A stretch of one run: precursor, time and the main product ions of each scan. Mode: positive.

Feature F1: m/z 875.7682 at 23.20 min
**TALL (above 25% of base peak)** 527.482
**MEDIUM (5-25%)** 211.184 373.304 453.448 509.439 528.486
**SHORT (below 5%)** 179.188 199.164 247.038 374.446 387.359 423.666 435.355 529.273 577.477 595.514 597.504 703.784 721.373 723.776 801.688 802.657 803.762 857.796 858.926

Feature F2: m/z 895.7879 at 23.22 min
**TALL (above 25% of base peak)** 743.761 877.816
**MEDIUM (5-25%)** 457.316 525.591 619.531 741.878 820.036 823.860 861.706 876.264 878.744 879.882 893.879
**SHORT (below 5%)** 392.315 458.561 517.461 527.570 549.484 595.562 620.508 645.165 692.377 710.556 744.366 805.812 833.451 848.043 885.194

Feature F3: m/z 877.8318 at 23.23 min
**TALL (above 25% of base peak)** 373.286 527.457 723.620 803.742
**MEDIUM (5-25%)** 197.115 211.083 337.328 357.271 374.431 405.443 407.442 427.338 435.367 443.381 453.354 509.458 528.470 579.466 597.561 724.640 801.681 804.899 859.658 861.063
**SHORT (below 5%)** 358.367 580.587 598.640 703.928

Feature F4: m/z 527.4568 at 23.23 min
**TALL (above 25% of base peak)** 155.011 173.104 453.404
**MEDIUM (5-25%)** 183.108 247.235 355.296 373.284 374.336 435.476 454.350 491.461 509.491
**SHORT (below 5%)** 141.140 156.087 167.085 197.129 211.215 280.949 436.697 492.386

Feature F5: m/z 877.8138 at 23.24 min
**TALL (above 25% of base peak)** 527.397
**MEDIUM (5-25%)** 211.209 357.368 373.340 443.479 453.357 528.287 597.431 723.693 801.764 803.684
**SHORT (below 5%)** 173.115 193.123 339.394 340.383 374.446 387.416 408.252 435.512 442.847 473.667 509.453 579.432 598.448 703.856 705.666 804.832 859.402

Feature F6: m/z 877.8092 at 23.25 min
**TALL (above 25% of base peak)** 211.014 357.335 373.423 427.458 527.478 723.731 803.820
**MEDIUM (5-25%)** 197.192 225.253 339.385 355.333 374.268 405.330 406.466 443.311 453.376 505.545 509.406 528.484 529.396 579.539 597.558 598.728 723.012 724.685 804.812 859.919 860.920

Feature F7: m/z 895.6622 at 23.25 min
**TALL (above 25% of base peak)** 741.852 743.864
**MEDIUM (5-25%)** 457.420 525.445 549.503 617.534 619.545 739.883 742.885 824.014 859.362 876.758 877.706 878.839 879.825 893.784
**SHORT (below 5%)** 339.354 607.720 738.294 804.034 805.929 819.779 820.894 833.544 858.255 875.028 875.927 881.022

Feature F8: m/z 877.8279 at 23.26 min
**TALL (above 25% of base peak)** 357.412 373.358 527.439 723.565 724.692 803.792
**MEDIUM (5-25%)** 211.097 339.237 340.410 355.295 374.410 405.471 407.492 409.491 427.342 435.487 443.396 453.375 505.444 509.328 528.528 529.499 579.484 597.595 804.683 859.807 860.860
**SHORT (below 5%)** 801.832

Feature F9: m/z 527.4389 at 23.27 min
**TALL (above 25% of base peak)** 155.108 173.076 435.450 453.395
**MEDIUM (5-25%)** 247.210 355.005 374.393 509.825
**SHORT (below 5%)** 125.099 140.998 149.192 229.162 436.519 454.423 510.451

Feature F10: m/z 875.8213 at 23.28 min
**TALL (above 25% of base peak)** 527.432
**MEDIUM (5-25%)** 373.402 453.364 528.501 597.461 801.845
**SHORT (below 5%)** 173.054 210.937 247.240 253.242 319.062 319.724 355.316 363.360 403.318 435.487 509.526 577.677 598.348 721.529 792.290 803.926 857.999

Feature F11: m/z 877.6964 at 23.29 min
**TALL (above 25% of base peak)** 211.116 357.393 373.387 427.502 527.596 528.522 579.633 723.607 803.751 859.882
**MEDIUM (5-25%)** 183.226 197.023 229.044 355.230 409.502 443.538 453.358 505.543 509.477 526.953 529.576 597.558 705.337 724.564 804.805
**SHORT (below 5%)** 224.961 580.743 859.028

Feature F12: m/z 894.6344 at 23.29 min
**TALL (above 25% of base peak)** 617.560 741.782 742.727
**MEDIUM (5-25%)** 457.492 549.581 618.630 619.678 740.086 821.809 852.160 874.785 875.841 876.842 877.918 878.710 891.845
**SHORT (below 5%)** 442.262 522.518 524.549 547.548 602.103 608.907 616.653 721.814 724.030 817.806 820.750 893.037

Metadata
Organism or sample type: Natrarchaeobius haloalkaliphilus
Instrument: LTQ XL
Material: archaeal biomass lipid extract
Setting: hypersaline lake isolate
Title: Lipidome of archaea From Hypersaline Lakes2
